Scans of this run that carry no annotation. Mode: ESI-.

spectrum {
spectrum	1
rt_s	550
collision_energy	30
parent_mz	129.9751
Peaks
61.987 999
}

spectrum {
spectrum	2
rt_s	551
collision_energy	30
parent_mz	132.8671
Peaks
52.907 18, 61.987 92, 63.991 41,
68.995 888, 94.991 23, 112.985 319,
115.920 149, 132.867 999
}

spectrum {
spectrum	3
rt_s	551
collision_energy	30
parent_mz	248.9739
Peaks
73.104 382, 103.005 367, 112.984 571,
165.052 459, 165.079 843, 165.131 473,
175.021 400, 248.974 999
}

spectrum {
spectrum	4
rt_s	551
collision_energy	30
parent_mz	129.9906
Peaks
61.987 999
}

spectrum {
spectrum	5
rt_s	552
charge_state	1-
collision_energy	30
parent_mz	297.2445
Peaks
60.891 66, 67.061 94, 112.985 136,
165.082 163, 297.244 999
}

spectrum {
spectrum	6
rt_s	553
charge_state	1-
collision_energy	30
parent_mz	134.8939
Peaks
99.925 72, 109.052 16, 134.894 999
}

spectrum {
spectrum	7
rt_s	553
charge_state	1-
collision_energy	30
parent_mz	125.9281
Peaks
61.987 63, 71.901 61, 98.011 71,
115.108 78, 125.928 999
}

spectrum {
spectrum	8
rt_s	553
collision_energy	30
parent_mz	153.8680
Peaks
68.980 78, 85.003 404, 87.999 104,
127.025 724, 153.868 999
}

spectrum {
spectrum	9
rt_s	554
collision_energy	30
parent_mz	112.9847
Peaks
68.995 999, 112.985 32
}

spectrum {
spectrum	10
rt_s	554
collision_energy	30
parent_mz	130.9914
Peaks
61.987 999
}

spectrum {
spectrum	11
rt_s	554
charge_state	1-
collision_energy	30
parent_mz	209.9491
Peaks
61.987 999, 97.111 49, 165.084 95,
165.131 73, 209.949 103
}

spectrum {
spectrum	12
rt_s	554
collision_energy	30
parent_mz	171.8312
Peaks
55.976 33, 134.865 999, 136.862 962,
154.947 196, 165.050 47, 165.082 84,
171.832 249
}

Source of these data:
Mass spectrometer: Thermo Q Exactive Orbitrap
Method: negative mode, reversed phase
Run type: pooled QC
Sample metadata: material: Cultured cells; chromatography: Reversed phase; Acquity UPLC HSS T3 (150 x 2.1mm,1.8um)
Title: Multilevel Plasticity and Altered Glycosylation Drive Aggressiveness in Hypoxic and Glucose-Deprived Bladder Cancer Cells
